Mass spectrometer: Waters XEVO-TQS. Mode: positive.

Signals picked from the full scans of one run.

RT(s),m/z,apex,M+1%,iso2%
95,227.239,1.1e8,-,-
95,227.046,1.1e8,-,-
95,227.175,1.1e8,-,-
95,227.110,1.0e8,-,-
95,226.982,1.0e8,-,-
95,226.918,1.0e8,-,-
95,227.303,1.0e8,-,-
95,227.367,9.6e7,-,-
95,226.854,8.8e7,-,-
95,227.431,8.5e7,-,-
95,226.790,8.3e7,-,-
142,453.388,1.0e8,-,-
142,453.132,1.0e8,-,-
142,453.260,9.5e7,-,-
142,453.004,9.4e7,-,-
248,182.478,1.3e8,-,-
248,182.414,1.3e8,-,-
248,182.350,1.3e8,-,-
248,182.286,1.3e8,-,-
248,182.222,1.3e8,-,-
248,182.158,1.3e8,-,-
248,182.094,1.3e8,-,-
248,182.030,1.3e8,-,-
248,181.966,1.3e8,-,-
248,181.902,1.3e8,-,-
248,181.838,1.3e8,-,-
248,181.774,1.3e8,-,-
248,181.710,1.3e8,-,-
248,182.542,1.3e8,-,-
248,181.646,1.3e8,-,-
248,182.606,8.4e7,-,-
372,326.936,8.6e7,-,-
372,327.000,8.6e7,-,-
372,326.871,8.3e7,-,-
372,327.064,8.2e7,-,-
376,567.926,1.3e8,-,-
376,567.862,1.3e8,-,-
376,524.199,1.3e8,-,-
376,524.134,1.3e8,-,-
376,524.070,1.3e8,-,-
376,524.006,1.3e8,-,-
376,523.942,1.3e8,-,-
376,523.878,1.3e8,-,-
376,524.263,1.3e8,-,-
376,524.455,1.3e8,-,-
376,524.390,1.3e8,-,-
376,524.327,1.3e8,-,-
376,567.990,1.3e8,-,-
376,656.018,1.3e8,-,-
376,568.054,1.3e8,-,-
376,700.448,1.3e8,-,-
376,700.319,1.3e8,-,-
376,700.255,1.3e8,-,-
376,700.191,1.3e8,-,-
376,700.127,1.3e8,-,-
376,699.935,1.3e8,-,-
376,656.146,1.3e8,-,-
376,656.082,1.3e8,-,-
376,700.512,1.3e8,-,-
376,744.685,1.3e8,-,-
376,744.300,1.3e8,-,-
376,744.236,1.3e8,-,-
376,744.172,1.3e8,-,-
376,743.980,1.3e8,-,-
376,700.576,1.3e8,-,-
376,611.844,1.3e8,-,-
376,568.630,1.3e8,-,-
376,568.566,1.3e8,-,-
376,568.694,1.3e8,-,-
376,568.758,1.3e8,-,-
376,568.822,1.3e8,-,-
376,569.142,1.3e8,-,-
376,612.164,1.3e8,-,-
376,568.118,1.3e8,-,-
376,612.356,1.3e8,-,-
376,612.420,1.3e8,-,-
376,612.676,1.3e8,-,-
376,568.182,1.3e8,-,-
376,568.246,1.3e8,-,-
376,568.310,1.3e8,-,-
376,612.804,1.3e8,-,-
376,612.740,1.3e8,-,-
376,568.374,1.3e8,-,-
376,568.438,1.3e8,-,-
376,568.502,1.3e8,-,-
376,612.868,1.3e8,-,-
376,612.932,1.3e8,-,-
376,567.797,1.3e8,-,-
376,612.996,1.3e8,-,-
376,613.317,1.3e8,-,-
376,613.252,1.3e8,-,-
376,613.060,1.3e8,-,-
376,613.444,1.3e8,-,-
376,613.380,1.3e8,-,-
376,613.188,1.3e8,-,-
376,613.124,1.3e8,-,-
376,613.509,1.3e8,-,-
376,611.780,1.1e8,-,-
376,480.407,8.8e7,-,-
378,469.010,1.3e8,-,-
378,513.763,1.3e8,-,-
378,513.635,1.3e8,-,-
378,513.571,1.3e8,-,-
378,513.507,1.3e8,-,-
378,513.443,1.3e8,-,-
378,513.379,1.3e8,-,-
378,513.315,1.3e8,-,-
378,513.251,1.3e8,-,-
378,491.931,1.3e8,-,-
378,491.227,1.3e8,-,-
378,491.163,1.3e8,-,-
378,491.099,1.3e8,-,-
378,491.035,1.3e8,-,-
378,490.970,1.3e8,-,-
378,490.907,1.3e8,-,-
378,490.842,1.3e8,-,-
378,469.907,1.3e8,-,-
378,469.843,1.3e8,-,-
378,469.779,1.3e8,-,-
378,469.715,1.3e8,-,-
378,469.651,1.3e8,-,-
378,469.587,1.3e8,-,-
378,469.523,1.3e8,-,-
378,469.459,1.3e8,-,-
378,469.395,1.3e8,-,-
378,469.330,1.3e8,-,-
378,469.266,1.3e8,-,-
378,469.202,1.3e8,-,-
378,469.138,1.3e8,-,-
378,469.074,1.3e8,-,-
378,491.867,1.3e8,-,-
378,491.803,1.3e8,-,-
378,491.739,1.3e8,-,-
378,491.675,1.3e8,-,-
378,491.611,1.3e8,-,-
378,491.547,1.3e8,-,-
378,491.483,1.3e8,-,-
378,491.419,1.3e8,-,-
378,491.355,1.3e8,-,-
378,491.291,1.3e8,-,-
378,535.402,1.3e8,-,-
378,468.946,1.3e8,-,-
378,468.882,1.3e8,-,-
378,468.818,1.3e8,-,-
378,447.626,1.3e8,-,-
378,447.562,1.3e8,-,-
378,447.498,1.3e8,-,-
378,447.434,1.3e8,-,-
378,447.370,1.3e8,-,-
378,447.306,1.3e8,-,-
378,447.242,1.3e8,-,-
378,447.178,1.3e8,-,-
378,447.114,1.3e8,-,-
378,447.050,1.3e8,-,-
378,446.986,1.3e8,-,-
378,446.922,1.3e8,-,-
378,446.858,1.3e8,-,-
378,446.794,1.3e8,-,-
378,788.793,1.3e8,-,-
378,787.897,1.3e8,-,-
378,788.857,1.3e8,-,-
378,789.946,1.3e8,-,-
378,789.818,1.3e8,-,-
378,788.921,1.3e8,-,-
378,789.754,1.3e8,-,-
378,789.625,1.3e8,-,-
378,789.561,1.3e8,-,-
378,789.497,1.3e8,-,-
378,789.433,1.3e8,-,-
378,789.369,1.3e8,-,-
378,789.305,1.3e8,-,-
378,789.241,1.3e8,-,-
378,789.049,1.3e8,-,-
378,788.985,1.3e8,-,-
378,789.690,1.3e8,-,-
378,700.063,1.3e8,-,-
378,744.557,1.3e8,-,-
378,744.493,1.3e8,-,-
378,744.108,1.3e8,-,-
378,744.044,1.3e8,-,-
378,833.734,1.3e8,-,-
378,833.606,1.3e8,-,-
378,833.542,1.3e8,-,-
378,833.478,1.3e8,-,-
378,833.670,1.3e8,-,-
378,831.941,1.3e8,-,-
378,833.414,1.3e8,-,-
378,832.005,1.3e8,-,-
378,833.350,1.3e8,-,-
378,833.286,1.3e8,-,-
378,833.222,1.3e8,-,-
378,833.158,1.3e8,-,-
378,833.094,1.3e8,-,-
378,833.030,1.3e8,-,-
378,832.966,1.3e8,-,-
378,832.902,1.3e8,-,-
378,832.838,1.3e8,-,-
378,832.069,1.3e8,-,-
378,832.774,1.3e8,-,-
378,832.646,1.3e8,-,-
